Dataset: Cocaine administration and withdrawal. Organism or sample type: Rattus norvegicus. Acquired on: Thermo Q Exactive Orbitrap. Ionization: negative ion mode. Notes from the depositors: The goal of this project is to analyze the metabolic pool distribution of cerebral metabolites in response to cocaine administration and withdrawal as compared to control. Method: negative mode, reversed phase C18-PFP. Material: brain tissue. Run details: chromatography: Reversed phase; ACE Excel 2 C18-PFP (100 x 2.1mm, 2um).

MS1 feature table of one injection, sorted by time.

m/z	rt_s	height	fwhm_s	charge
933.4	162	1.6e4	2	-
562.2	162	1.2e4	2	1
915.5	162	7.7e3	4	-
971.2	162	6.2e3	3	-
966.2	162	5.8e3	4	-
571.4	162	1.7e4	2	1
951.4	162	1.2e4	4	1
875.1	162	9.9e3	2	1
875.7	162	9.4e3	3	-
761.1	162	8.6e3	1	1
373.2	162	6.3e3	2	1
973.2	162	6.2e3	6	1
544.1	162	5.2e3	4	-
916.7	163	1.6e4	3	1
471.3	163	9.4e3	2	1
762.4	163	7.3e3	4	1
522.1	163	7.1e3	3	-
293.2	163	5.6e3	2	-
468.3	163	5.5e3	3	-
842.5	163	5.2e3	2	-
222.7	163	1.5e4	2	-
847.3	163	1.1e4	3	-
846.4	163	7.5e3	7	-
880.1	163	6.0e3	5	-
458.1	163	5.7e3	2	-
837.1	163	2.6e4	2	1
814.2	163	2.3e4	2	-
355.1	163	9.0e3	3	1
439.3	163	7.5e3	5	-
860.3	163	6.9e3	2	-
828.4	163	5.6e3	4	-
436.1	164	1.9e4	3	-
588.1	164	1.3e4	3	1
851.1	164	1.3e4	2	1
602.0	164	1.3e4	2	1
304.0	164	1.2e4	2	-
996.5	164	6.8e3	4	-
859.3	164	6.5e3	4	-
207.0	164	8.8e3	3	-
996.9	164	8.6e3	4	-
417.3	164	6.7e3	3	-
378.1	165	3.2e4	2	1
242.2	165	1.6e4	2	1
467.3	165	6.5e3	2	-
345.1	165	5.5e3	2	-
380.2	165	1.7e4	2	1
780.4	165	1.7e4	3	1
631.3	165	8.7e3	4	1
800.2	166	2.4e4	4	-
359.2	166	1.8e4	2	1
230.2	166	1.6e4	2	1
497.9	166	1.2e4	3	-
520.2	166	1.2e4	2	-
845.2	166	1.1e4	2	-
759.9	166	1.0e4	2	1
922.2	166	7.7e3	3	1
712.2	166	6.4e3	2	-
793.4	166	6.4e3	4	1
425.3	166	1.6e4	2	-
894.8	166	5.3e3	4	-
377.2	167	6.7e3	2	-
783.1	167	6.0e3	4	-
969.2	167	9.7e3	2	1
444.2	167	8.7e3	9	-
849.3	167	5.6e3	3	-
305.2	168	1.0e4	2	-
370.1	168	7.8e3	2	-
911.4	168	6.1e3	3	-
388.2	168	5.7e3	3	-
410.2	168	1.8e4	2	1
736.3	168	1.2e4	2	-
839.3	168	1.2e4	2	-
775.6	168	6.1e3	2	-
265.1	169	3.3e4	2	-
862.3	169	9.0e3	7	-
379.2	169	2.3e4	2	-
263.1	169	1.4e4	2	1
359.1	170	2.6e4	2	-
750.1	170	1.8e4	3	1
229.1	170	1.1e4	2	-
574.2	170	1.1e4	2	1
867.8	170	7.9e3	3	-
381.2	170	6.0e3	3	-
522.1	170	1.6e4	4	1
761.1	170	1.5e4	2	-
515.3	170	1.1e4	2	1
746.2	170	8.6e3	2	-
524.2	170	5.7e3	7	1
953.3	171	1.7e4	2	1
606.7	171	9.9e3	3	1
964.2	171	7.2e3	3	-
758.1	171	5.7e3	6	-
808.3	171	5.4e3	7	-
939.8	171	1.5e4	3	-
354.2	171	7.5e3	5	-
945.7	171	6.1e3	5	-
982.6	171	5.6e3	3	-
940.2	171	1.2e4	2	-
721.2	171	8.3e3	2	1
511.4	171	6.8e3	2	-
699.1	172	2.5e4	2	1
543.4	172	2.0e4	2	-
465.2	172	1.0e4	2	-
267.2	172	8.9e3	3	-
853.0	172	6.4e3	3	-
300.2	172	5.6e3	4	-
898.1	172	3.5e4	2	-
494.9	172	2.4e4	1	-
441.2	172	2.0e4	2	1
340.2	172	2.0e4	2	1
350.1	172	1.4e4	2	-
900.0	172	1.2e4	2	-
281.9	172	1.0e4	3	-
897.3	172	1.0e4	3	-
497.0	172	9.0e3	2	-
981.5	172	8.3e3	3	-
240.2	172	7.8e3	4	-
550.7	172	7.7e3	3	-
238.1	172	6.6e3	2	-
702.1	172	6.3e3	2	-
854.8	172	5.9e3	3	-
875.4	172	5.5e3	4	-
387.3	172	5.3e3	4	-
388.1	173	2.3e4	2	1
330.0	173	2.0e4	2	-
642.0	173	2.0e4	3	1
638.1	173	1.4e4	3	-
183.1	173	1.4e4	3	-
786.0	173	1.3e4	2	-
660.1	173	1.1e4	2	-
332.2	173	7.9e3	2	-
331.2	173	7.8e3	2	-
999.5	173	7.0e3	3	-
828.9	173	6.2e3	4	-
879.2	173	5.9e3	3	-
476.3	173	5.8e3	3	-
296.1	173	5.7e3	3	-
433.3	173	5.7e3	2	-
917.8	173	5.4e3	2	-
980.4	173	5.4e3	4	-
352.2	173	5.3e3	3	-
640.0	173	2.8e4	3	1
859.0	173	2.6e4	2	1
474.3	173	2.6e4	4	-
622.2	173	2.3e4	2	-
841.1	173	2.0e4	3	1
825.0	173	1.8e4	2	1
839.0	173	1.7e4	2	1
843.0	173	1.7e4	2	1
318.1	173	1.2e4	3	-
960.8	173	1.2e4	2	-
748.3	173	1.1e4	3	-
662.1	173	1.1e4	2	-
845.2	173	1.1e4	3	-
637.7	173	1.0e4	3	-
430.2	173	9.8e3	2	1
893.1	173	9.6e3	3	-
915.4	173	9.0e3	3	-
664.0	173	8.9e3	2	-
659.0	173	8.8e3	2	-
636.3	173	8.4e3	2	-
963.3	173	8.3e3	2	-
947.9	173	8.3e3	2	-
850.8	173	8.2e3	3	1
865.0	173	7.9e3	2	-
854.1	173	7.8e3	5	1
694.1	173	7.6e3	2	-
986.1	173	6.9e3	3	-
437.1	173	6.8e3	3	-
780.6	173	6.5e3	3	-
876.8	173	5.5e3	2	-
181.1	173	2.9e4	2	1
428.2	173	2.8e4	3	1
623.1	173	2.2e4	2	-
328.3	173	1.8e4	2	-
578.1	173	1.2e4	2	-
518.8	173	1.1e4	2	-
658.0	173	1.1e4	2	-
861.1	173	1.0e4	2	1
378.2	173	1.0e4	3	-
665.8	173	8.8e3	3	-
634.2	173	8.8e3	3	1
544.1	173	8.2e3	4	-
258.2	173	8.2e3	2	-
858.1	173	7.1e3	3	-
944.0	173	7.1e3	5	-
667.2	173	6.7e3	3	1
985.2	173	6.6e3	3	-
909.4	173	5.9e3	2	-
322.2	173	5.8e3	3	-
280.2	173	5.8e3	3	-
636.0	173	5.5e3	3	-
927.7	173	5.5e3	2	-
319.1	174	2.3e4	2	1
517.4	174	1.8e4	3	-
691.7	174	1.2e4	2	-
862.8	174	1.1e4	2	-
749.2	174	1.1e4	4	-
993.1	174	1.0e4	2	-
355.2	174	9.6e3	2	-
905.1	174	9.3e3	2	-
554.1	174	8.7e3	2	-
735.0	174	8.6e3	4	-
479.4	174	8.4e3	2	-
881.1	174	6.2e3	7	-
277.1	174	6.0e3	3	-
938.7	174	5.8e3	2	-
931.3	174	5.7e3	2	-
929.2	174	5.6e3	6	-
562.2	174	5.6e3	3	-
178.1	174	5.5e3	2	-
373.2	174	5.3e3	2	-
540.1	174	5.2e3	5	-
581.1	174	2.2e4	2	1
894.1	174	2.0e4	2	1
302.1	174	1.9e4	1	1
446.0	174	1.9e4	2	1
583.1	174	1.7e4	3	1
958.8	174	1.1e4	2	-
956.8	174	1.0e4	2	1
914.3	174	1.0e4	3	-
558.1	174	9.0e3	2	-
438.1	174	8.7e3	2	-
425.1	174	7.8e3	3	-
475.3	174	7.8e3	6	-
460.1	174	7.1e3	5	-
982.0	174	7.0e3	3	-
461.1	174	6.8e3	2	-
981.2	174	6.8e3	2	-
466.2	174	6.5e3	5	-
781.4	174	6.0e3	3	-
165.1	174	6.0e3	2	-
637.0	174	5.5e3	2	-
560.1	175	1.1e4	2	-
781.9	175	7.8e3	3	-
601.2	175	7.2e3	2	-
699.7	175	6.8e3	3	1
790.4	175	6.6e3	3	-
535.3	175	6.3e3	3	-
922.4	175	3.0e4	3	1
371.2	175	2.9e4	4	1
922.9	175	2.2e4	3	-
848.9	175	1.1e4	2	1
932.5	175	1.0e4	4	1
920.1	175	9.3e3	2	-
383.2	175	7.1e3	5	-
179.1	175	5.9e3	3	-
990.2	175	5.7e3	4	-
791.0	175	5.3e3	6	-
731.9	176	1.1e4	3	1
930.2	176	6.8e3	3	-
272.1	176	6.5e3	4	-
734.0	176	6.4e3	5	-
293.2	176	6.0e3	2	1
270.1	176	1.7e4	5	-
628.2	176	9.9e3	3	1
747.2	177	1.6e4	4	-
731.3	177	8.2e3	3	-
787.0	177	6.2e3	3	-
884.5	177	5.5e3	3	1
382.0	177	1.8e4	4	-
788.8	177	8.5e3	4	-
384.1	177	7.4e3	7	-
835.1	177	5.8e3	4	1
889.3	178	3.0e4	3	-
991.2	178	3.0e4	3	1
241.1	178	1.6e4	2	-
602.0	178	1.1e4	3	1
559.4	178	8.9e3	2	-
603.9	178	8.4e3	2	-
767.0	178	7.8e3	3	-
769.2	178	6.1e3	2	-
764.9	178	1.0e4	3	1
458.1	178	1.0e4	4	-
733.3	178	9.7e3	4	-
786.3	178	7.7e3	3	-
667.3	178	1.3e4	2	-
882.3	178	6.0e3	2	-
777.1	179	1.8e4	2	1
758.2	179	1.0e4	3	-
642.5	179	8.8e3	3	-
761.1	179	6.6e3	3	-
706.1	179	1.0e4	2	-
574.1	179	5.8e3	2	1
704.8	180	3.7e4	2	-
377.2	180	2.5e4	2	1
892.8	180	2.5e4	1	1
287.1	180	2.2e4	2	1
775.2	180	1.9e4	2	1
271.1	180	1.2e4	2	-
557.4	180	1.1e4	3	-
242.2	180	7.6e3	2	-
411.2	180	6.6e3	2	-
790.0	180	6.3e3	3	-
770.4	180	3.6e4	2	1
774.2	180	1.7e4	3	-
397.1	180	1.2e4	4	1
759.2	180	1.1e4	3	1
903.6	180	1.1e4	2	-
904.1	180	9.4e3	3	-
338.3	180	7.7e3	2	-
602.9	180	5.5e3	2	-
726.1	181	3.5e4	1	1
850.0	181	9.6e3	4	-
795.0	181	9.2e3	3	1
847.8	181	7.1e3	1	-
480.6	181	6.7e3	2	-
870.4	181	6.6e3	4	1
716.2	181	6.3e3	2	1
399.2	181	5.6e3	4	-
471.2	181	2.2e4	2	-
253.2	181	1.4e4	2	-
465.2	181	1.1e4	2	1
372.2	181	7.0e3	4	-
713.3	182	1.2e4	2	1
837.3	182	7.0e3	4	-
827.1	182	7.0e3	2	1
961.1	182	6.2e3	4	-
972.2	182	6.0e3	3	1
921.3	182	1.4e4	2	1
888.3	182	7.1e3	3	1
241.1	183	1.0e4	2	-
507.4	183	9.2e3	2	1
309.1	183	5.8e3	3	-
373.0	183	1.8e4	3	-
879.7	183	1.6e4	4	1
283.2	184	2.2e4	3	1
880.1	184	2.0e4	3	-
553.0	184	1.4e4	2	1
638.9	184	1.3e4	2	1
575.1	184	5.8e3	3	-
926.6	184	5.8e3	4	-
471.2	184	1.4e4	2	1
349.0	184	1.2e4	3	-
224.1	184	1.2e4	2	-
981.2	184	1.1e4	4	1
490.0	184	6.6e3	2	-
305.2	184	6.5e3	2	-
840.9	184	5.3e3	5	1
558.5	185	3.6e4	3	1
981.5	185	1.5e4	2	-
944.8	185	5.9e3	8	-
924.8	185	5.4e3	5	-
557.9	185	8.6e3	1	-
377.0	185	6.9e3	4	-
586.5	185	5.8e3	2	-
656.5	185	5.6e3	3	-
980.8	185	5.5e3	6	-
944.3	186	5.7e3	6	-
818.4	186	6.3e3	4	1
989.4	186	5.4e3	2	-
470.4	187	1.1e4	3	-
328.0	187	8.1e3	5	-
871.7	187	6.9e3	2	-
362.1	187	5.9e3	3	-
253.2	187	5.4e3	4	-
961.6	187	5.4e3	3	-
991.1	187	5.2e3	7	-
753.9	187	3.4e4	2	1
773.9	187	2.6e4	4	1
789.9	187	1.3e4	3	-
756.1	187	1.2e4	2	1
527.0	187	1.1e4	2	-
750.0	187	1.1e4	2	1
300.2	187	9.5e3	3	-
497.4	187	7.8e3	3	-
354.1	187	7.6e3	5	-
787.7	187	7.2e3	2	-
422.2	187	6.0e3	5	-
895.9	187	5.9e3	3	-
511.0	187	3.7e4	3	1
752.0	187	2.9e4	2	1
627.8	187	2.7e4	2	1
996.7	187	2.5e4	1	1
775.8	187	1.9e4	3	1
629.9	187	1.7e4	2	-
802.6	187	1.6e4	3	1
630.9	187	1.4e4	2	1
225.2	187	1.3e4	3	-
771.8	187	1.2e4	2	-
229.1	187	1.2e4	3	-
777.8	187	1.0e4	3	1
469.2	187	9.1e3	4	-
468.3	187	8.9e3	4	-
301.2	187	6.1e3	3	-
929.1	187	5.9e3	2	-
385.1	187	5.7e3	3	-
361.2	187	5.5e3	3	-
815.0	187	5.4e3	1	-
865.2	187	5.3e3	5	-
619.4	188	3.5e4	5	1
792.8	188	9.9e3	3	-
793.9	188	9.3e3	5	-
794.9	188	8.5e3	3	1
235.1	188	7.0e3	2	-
545.0	188	6.9e3	2	-
896.3	188	6.8e3	4	1
960.6	188	5.7e3	5	-
825.6	188	5.3e3	3	-
627.3	188	6.7e3	4	-
